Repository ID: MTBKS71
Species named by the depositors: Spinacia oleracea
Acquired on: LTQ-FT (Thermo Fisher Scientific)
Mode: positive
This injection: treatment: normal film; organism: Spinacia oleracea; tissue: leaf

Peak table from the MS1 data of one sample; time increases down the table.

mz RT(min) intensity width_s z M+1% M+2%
806.020 17.17 1.0e4 11 - - -
517.228 17.20 2.3e4 9 - - -
413.142 17.20 1.3e4 7 - - -
691.094 17.20 9.9e3 13 - - -
381.036 17.23 8.9e3 34 - - -
308.001 17.26 8.6e3 22 - - -
805.338 17.29 1.3e4 7 - - -
493.156 17.29 1.1e4 6 - - -
691.081 17.32 1.8e4 29 - - -
552.870 17.32 1.4e4 9 - - -
385.186 17.35 1.7e4 7 - - -
509.174 17.39 1.4e4 7 - - -
349.488 17.39 8.6e3 9 3 42 -
819.220 17.45 3.0e4 7 - - -
339.129 17.45 1.8e4 7 - - -
698.337 17.45 1.5e4 7 - - -
356.155 17.45 1.4e4 7 - - -
547.287 17.48 2.2e4 9 2 89 -
552.863 17.48 1.5e4 9 - - -
425.285 17.48 1.1e4 27 - - -
309.998 17.48 1.0e4 22 - - -
460.728 17.48 1.0e4 27 - - -
547.455 17.51 2.8e4 11 3 69 -
657.146 17.51 2.7e4 9 - - -
547.956 17.51 1.5e4 11 - - -
656.543 17.51 1.4e4 11 - - -
394.898 17.51 1.2e4 14 - - -
502.590 17.51 1.1e4 14 - - -
368.571 17.51 9.9e3 11 - - -
691.047 17.53 2.0e4 25 - - -
614.272 17.53 1.9e4 18 - - -
789.773 17.53 1.7e4 7 - - -
552.846 17.53 1.7e4 16 - - -
425.270 17.53 1.2e4 14 - - -
460.709 17.53 1.2e4 18 - - -
352.139 17.56 2.2e4 10 - - -
614.281 17.56 1.8e4 19 - - -
1382.068 17.56 1.3e4 23 - - -
1062.471 17.59 2.5e4 5 2 135 -
708.649 17.59 2.2e4 5 - - -
236.184 17.59 2.0e4 40 - - -
552.831 17.59 1.4e4 9 - - -
394.884 17.59 1.2e4 9 - - -
502.576 17.59 1.1e4 10 - - -
460.697 17.59 1.1e4 12 - - -
425.259 17.59 9.4e3 17 - - -
614.262 17.62 1.6e4 10 - - -
552.839 17.62 1.6e4 12 - - -
460.702 17.62 1.2e4 9 - - -
394.888 17.62 1.1e4 17 - - -
502.583 17.62 1.0e4 14 - - -
710.194 17.65 3.0e4 10 1 40 -
394.907 17.65 1.4e4 30 - - -
269.804 17.65 9.3e3 25 - - -
691.067 17.68 2.5e4 8 - - -
614.289 17.68 2.4e4 14 - - -
246.124 17.68 2.1e4 7 - - -
552.862 17.68 2.0e4 8 - - -
605.283 17.68 1.9e4 10 1 26 -
394.902 17.68 1.6e4 21 - - -
921.418 17.68 1.5e4 8 - - -
1105.694 17.68 1.4e4 8 - - -
1382.098 17.68 1.2e4 29 - - -
539.603 17.68 1.0e4 29 - - -
368.579 17.68 8.8e3 14 - - -
633.299 17.71 1.4e4 8 - - -
633.901 17.71 1.0e4 7 - - -
593.199 17.73 1.5e4 7 - - -
691.097 17.76 1.6e4 14 - - -
614.315 17.76 1.5e4 14 - - -
789.825 17.76 1.2e4 18 - - -
1105.737 17.76 9.6e3 7 - - -
921.459 17.76 9.5e3 13 - - -
389.108 17.79 1.2e4 13 - - -
406.135 17.79 1.0e4 8 - - -
308.001 17.79 1.0e4 11 - - -
503.215 17.83 2.8e4 8 - - -
550.178 17.83 1.7e4 8 - - -
931.084 17.83 8.8e3 8 - - -
610.212 17.83 8.7e3 96 - - -
656.352 17.86 8.8e3 11 - - -
1095.479 17.89 1.9e4 8 - - -
1095.879 17.89 1.1e4 8 - - -
386.202 17.89 1.1e4 10 - - -
1095.679 17.92 1.8e4 8 - - -
1095.278 17.92 1.6e4 8 1 31 -
552.853 17.92 1.5e4 21 - - -
1095.077 17.92 1.3e4 8 1 93 -
502.594 17.92 1.1e4 27 - - -
460.712 17.92 9.9e3 17 - - -
774.243 17.99 2.9e4 8 - - -
236.184 17.99 2.3e4 12 - - -
552.844 17.99 1.6e4 29 - - -
473.202 17.99 1.3e4 8 - - -
502.588 17.99 1.1e4 13 - - -
550.178 18.02 2.7e4 10 - - -
921.398 18.02 1.2e4 23 - - -
1382.066 18.02 1.0e4 19 - - -
312.108 18.05 2.1e4 8 - - -
533.151 18.05 1.9e4 8 1 22 -
425.271 18.05 1.1e4 38 - - -
339.093 18.05 1.1e4 17 - - -
642.223 18.08 1.0e4 6 - - -
1135.325 18.08 8.8e3 8 1 86 -
818.410 18.12 1.2e4 10 - - -
1124.685 18.15 1.0e4 52 - - -
394.895 18.21 9.5e3 17 - - -
1289.367 18.34 1.1e4 6 - - -
268.082 18.37 2.5e4 13 - - -
951.264 18.40 9.2e3 7 - - -
457.112 18.43 2.7e4 9 - - -
1119.729 18.46 2.3e4 52 - - -
541.282 18.46 1.6e4 10 - - -
588.178 18.49 1.8e4 11 - - -
469.354 18.49 1.0e4 73 1 40 -
552.873 18.49 9.9e3 9 - - -
552.861 18.52 3.0e4 11 - - -
789.794 18.52 2.9e4 16 - - -
588.319 18.52 2.5e4 6 - - -
502.605 18.52 2.3e4 11 - - -
460.722 18.52 2.1e4 9 - - -
686.040 18.52 2.0e4 11 - - -
686.206 18.52 1.7e4 12 - - -
591.172 18.52 9.4e3 14 - - -
165.742 18.54 2.5e4 6 - - -
394.898 18.54 2.4e4 7 - - -
425.275 18.54 2.3e4 13 - - -
460.714 18.54 2.1e4 9 - - -
368.573 18.54 1.9e4 7 - - -
539.590 18.54 1.6e4 13 - - -
818.273 18.54 1.6e4 9 - - -
588.035 18.54 1.5e4 11 - - -
359.740 18.54 1.4e4 7 - - -
359.735 18.54 1.4e4 9 - - -
810.387 18.54 1.4e4 284 - - -
269.798 18.54 1.3e4 6 - - -
341.829 18.54 1.3e4 6 - - -
309.998 18.54 1.2e4 59 - - -
269.804 18.54 1.2e4 13 - - -
179.868 18.54 1.1e4 8 - - -
215.841 18.54 1.1e4 26 - - -
325.212 18.54 1.1e4 10 - - -
215.843 18.54 1.1e4 9 - - -
359.729 18.54 1.1e4 6 - - -
359.724 18.54 1.0e4 12 - - -
588.607 18.54 9.6e3 11 - - -
215.839 18.54 9.2e3 11 - - -
789.781 18.57 3.3e4 9 - - -
1105.680 18.57 2.6e4 9 - - -
1382.086 18.57 2.4e4 18 - - -
502.596 18.57 2.4e4 11 - - -
921.408 18.57 2.4e4 9 - - -
394.901 18.57 2.0e4 14 - - -
170.582 18.57 1.4e4 6 - - -
394.892 18.57 1.3e4 8 - - -
588.464 18.57 1.3e4 11 - - -
269.801 18.57 1.3e4 14 - - -
1117.690 18.57 1.2e4 7 - - -
332.149 18.57 1.1e4 7 - - -
269.807 18.57 1.1e4 11 - - -
812.420 18.57 1.1e4 57 - - -
327.690 18.57 1.1e4 7 - - -
215.844 18.57 9.5e3 9 - - -
345.538 18.57 9.4e3 9 - - -
502.588 18.57 9.0e3 11 - - -
691.041 18.62 2.2e4 9 - - -
614.263 18.62 2.1e4 9 - - -
552.837 18.62 1.8e4 12 - - -
789.760 18.62 1.7e4 14 - - -
394.887 18.62 1.5e4 14 - - -
460.701 18.62 1.4e4 14 - - -
425.262 18.62 1.3e4 9 - - -
350.117 18.64 2.9e4 106 1 27 -
573.314 18.64 2.1e4 10 1 21 -
236.184 18.64 1.9e4 12 - - -
609.266 18.64 1.5e4 404 - - -
204.090 18.64 1.5e4 7 - - -
801.247 18.64 1.3e4 14 - - -
298.109 18.64 1.0e4 18 - - -
810.889 18.67 1.1e4 165 - - -
381.036 18.67 9.1e3 11 - - -
551.854 18.70 9.2e3 12 - - -
611.288 18.75 2.1e4 78 - - -
699.860 18.75 1.7e4 9 - - -
1105.701 18.75 1.4e4 12 - - -
425.289 18.75 1.3e4 12 - - -
502.613 18.75 1.1e4 10 - - -
308.001 18.75 1.1e4 10 - - -
787.044 18.75 8.6e3 7 - - -
614.295 18.78 2.6e4 10 - - -
699.609 18.78 1.9e4 7 2 91 -
524.191 18.78 1.8e4 7 - - -
786.793 18.78 1.7e4 9 2 93 -
1382.107 18.78 1.6e4 19 - - -
552.875 18.78 1.4e4 12 - - -
460.724 18.78 1.3e4 19 - - -
524.859 18.78 1.2e4 7 - - -
359.735 18.78 1.1e4 9 - - -
425.283 18.78 1.1e4 19 - - -
269.803 18.78 1.0e4 9 - - -
368.582 18.78 9.0e3 27 - - -
1157.088 18.81 1.8e4 7 3 199 -
394.906 18.81 1.3e4 15 - - -
1127.313 18.81 1.3e4 9 1 75 -
344.134 18.84 2.2e4 10 - - -
825.860 18.84 1.8e4 7 2 82 -
657.215 18.84 1.6e4 9 - - -
1123.682 18.84 1.4e4 29 - - -
327.108 18.84 1.0e4 10 - - -
804.294 18.84 9.5e3 10 - - -
529.287 18.87 1.2e4 7 - - -
406.165 18.90 2.6e4 32 1 21 -
634.944 18.90 1.7e4 10 - - -
734.281 18.90 1.7e4 7 - - -
635.145 18.90 1.2e4 7 - - -
634.743 18.90 9.2e3 7 - - -
350.117 18.92 2.8e4 107 - - -
309.998 18.92 1.0e4 22 - - -
1139.656 18.95 1.8e4 31 - - -
551.353 18.95 1.1e4 33 - - -
540.948 18.98 2.9e4 65 - - -
1303.379 18.98 1.0e4 7 - - -
1029.714 19.01 2.2e4 6 - - -
1030.047 19.01 1.8e4 8 - - -
460.740 19.01 9.0e3 9 - - -
471.187 19.05 2.1e4 9 - - -
691.095 19.05 1.9e4 11 - - -
789.822 19.05 1.6e4 10 - - -
648.254 19.05 1.2e4 6 - - -
460.734 19.05 1.1e4 8 - - -
381.036 19.05 9.5e3 15 - - -
691.049 19.08 1.8e4 15 - - -
552.850 19.08 1.5e4 20 - - -
266.233 19.08 9.5e3 8 - - -
473.202 19.11 1.0e4 19 - - -
614.857 19.20 1.5e4 9 2 69 -
951.263 19.20 1.1e4 11 - - -
469.354 19.20 9.8e3 27 - - -
266.233 19.20 8.9e3 11 - - -
614.281 19.24 1.6e4 26 - - -
789.783 19.24 1.1e4 7 - - -
614.304 19.27 2.3e4 26 - - -
552.873 19.27 1.9e4 30 - - -
732.801 19.27 1.2e4 7 - - -
736.271 19.27 1.1e4 17 - - -
691.092 19.30 2.4e4 7 - - -
236.184 19.30 2.1e4 32 - - -
735.936 19.30 2.1e4 11 - - -
662.543 19.30 1.8e4 9 - - -
593.570 19.30 1.8e4 13 - - -
1105.721 19.30 1.7e4 13 - - -
1141.328 19.30 1.5e4 7 - - -
394.913 19.30 1.5e4 26 - - -
425.295 19.30 1.5e4 13 - - -
817.423 19.30 1.4e4 17 - - -
269.802 19.30 1.1e4 26 - - -
215.842 19.30 1.1e4 11 - - -
368.587 19.30 1.1e4 21 - - -
359.736 19.30 1.0e4 11 - - -
678.796 19.30 9.5e3 13 - - -
1097.302 19.32 2.3e4 9 1 47 -
678.511 19.32 2.2e4 13 - - -
789.812 19.32 2.1e4 17 - - -
521.525 19.32 2.0e4 7 - - -
751.246 19.32 1.9e4 7 - - -
662.644 19.32 1.8e4 9 - - -
594.496 19.32 1.7e4 9 - - -
394.917 19.32 1.6e4 7 - - -
502.620 19.32 1.6e4 11 - - -
602.494 19.32 1.5e4 7 - - -
678.653 19.32 1.5e4 11 - - -
460.731 19.32 1.5e4 22 - - -
817.137 19.32 1.5e4 13 - - -
791.427 19.32 1.4e4 7 - - -
791.260 19.32 1.1e4 13 - - -
539.601 19.32 1.0e4 13 - - -
662.843 19.32 9.7e3 7 - - -
308.001 19.32 9.4e3 22 - - -
817.283 19.32 8.9e3 9 - - -
269.805 19.32 8.8e3 20 - - -
594.696 19.35 3.2e4 11 - - -
565.250 19.35 2.4e4 9 - - -
678.366 19.35 2.0e4 13 - - -
662.442 19.35 1.9e4 15 - - -
594.897 19.35 1.9e4 9 - - -
828.053 19.35 1.7e4 9 - - -
595.096 19.35 1.7e4 7 - - -
678.224 19.35 1.6e4 13 - - -
541.282 19.35 1.4e4 13 - - -
593.947 19.35 1.4e4 15 - - -
736.048 19.35 1.3e4 11 3 107 -
662.743 19.35 1.1e4 15 - - -
381.036 19.35 9.5e3 33 - - -
269.801 19.35 9.4e3 43 - - -
614.314 19.38 2.6e4 17 - - -
552.884 19.38 2.2e4 13 - - -
789.832 19.38 2.1e4 13 - - -
593.696 19.38 1.9e4 13 - - -
394.922 19.38 1.7e4 9 - - -
502.626 19.38 1.6e4 9 - - -
593.823 19.38 1.5e4 13 - - -
1105.746 19.38 1.4e4 6 - - -
368.592 19.38 1.2e4 15 - - -
595.297 19.38 8.8e3 7 - - -
1082.065 19.42 1.8e4 8 3 106 -
420.187 19.42 1.7e4 7 - - -
665.230 19.42 1.3e4 8 - - -
714.252 19.42 1.2e4 8 - - -
1382.116 19.42 1.1e4 15 - - -
563.234 19.45 3.2e4 10 1 37 -
374.145 19.45 2.5e4 10 - - -
833.237 19.45 1.7e4 8 - - -
321.155 19.45 1.6e4 6 - - -
712.303 19.45 1.6e4 6 - - -
921.434 19.45 1.3e4 13 - - -
695.277 19.45 1.2e4 8 - - -
1123.682 19.48 1.6e4 27 1 70 26
995.269 19.48 1.3e4 8 - - -
551.353 19.48 1.1e4 23 - - -
309.998 19.52 1.2e4 47 - - -
381.036 19.52 1.1e4 25 - - -
670.368 19.58 1.2e4 10 - - -
308.001 19.58 1.1e4 10 - - -
541.282 19.61 1.6e4 19 - - -
1157.322 19.64 2.9e4 9 1 46 -
280.082 19.64 2.6e4 9 - - -
610.728 19.64 1.7e4 15 - - -
666.067 19.64 1.7e4 23 - - -
302.124 19.64 1.5e4 9 - - -
732.272 19.64 1.2e4 17 - - -
491.176 19.64 1.0e4 13 - - -
732.573 19.67 2.8e4 9 - - -
732.473 19.67 2.0e4 17 2 64 -
813.635 19.67 1.5e4 21 3 107 -
610.645 19.67 1.4e4 9 - - -
915.464 19.67 1.2e4 15 - - -
666.158 19.70 2.3e4 21 - - -
236.184 19.70 2.2e4 11 - - -
732.672 19.70 2.1e4 14 - - -
732.372 19.70 2.1e4 12 - - -
665.976 19.70 1.9e4 10 - - -
609.219 19.70 1.8e4 8 - - -
486.219 19.74 2.6e4 8 - - -
610.562 19.74 2.2e4 21 - - -
813.745 19.74 1.4e4 15 3 80 -
666.341 19.74 1.4e4 14 - - -
691.053 19.77 1.8e4 10 - - -
666.247 19.77 1.8e4 15 - - -
813.858 19.77 1.2e4 17 - - -
732.873 19.80 1.6e4 15 - - -
642.695 19.80 1.1e4 15 - - -
785.849 19.80 1.0e4 10 - - -
963.696 19.84 2.7e4 8 - - -
589.309 19.84 2.6e4 10 - - -
811.193 19.84 2.6e4 11 - - -
502.611 19.84 2.5e4 25 - - -
425.286 19.84 2.4e4 21 - - -
785.299 19.84 2.2e4 19 - - -
921.436 19.84 2.2e4 19 - - -
732.773 19.84 2.0e4 19 - - -
707.060 19.87 2.6e4 11 - - -
333.061 19.87 2.5e4 9 - - -
786.285 19.87 2.4e4 5 - - -
714.628 19.87 2.1e4 9 - - -
589.727 19.87 2.1e4 19 - - -
544.365 19.87 1.8e4 11 - - -
827.168 19.87 1.7e4 11 - - -
982.617 19.87 1.3e4 7 - - -
644.428 19.87 1.1e4 17 - - -
327.691 19.87 1.1e4 13 - - -
589.477 19.90 3.1e4 19 - - -
394.898 19.90 2.8e4 21 - - -
873.212 19.90 2.5e4 9 - - -
921.407 19.90 2.4e4 31 - - -
1473.051 19.90 2.4e4 7 2 116 -
1246.772 19.90 2.0e4 7 - - -
395.114 19.90 2.0e4 7 - - -
263.409 19.90 1.8e4 7 - - -
1205.023 19.90 1.7e4 9 - - -
982.239 19.90 1.5e4 7 - - -
308.001 19.90 1.1e4 27 - - -
552.854 19.93 3.2e4 31 - - -
263.070 19.93 3.0e4 7 - - -
589.226 19.93 2.9e4 11 3 140 -
502.594 19.93 2.7e4 21 - - -
460.714 19.93 2.6e4 15 - - -
425.275 19.93 2.4e4 21 - - -
785.989 19.93 2.4e4 15 - - -
585.039 19.93 2.1e4 8 - - -
785.892 19.93 2.1e4 9 - - -
368.572 19.93 1.8e4 15 - - -
707.571 19.93 1.7e4 9 - - -
873.323 19.93 1.7e4 11 - - -
714.811 19.93 1.6e4 9 - - -
1009.671 19.93 1.5e4 15 - - -
785.966 19.93 1.5e4 15 - - -
1397.490 19.93 1.2e4 15 1 82 -
643.429 19.93 1.2e4 19 - - -
345.538 19.93 1.2e4 27 - - -
982.483 19.93 1.0e4 11 - - -
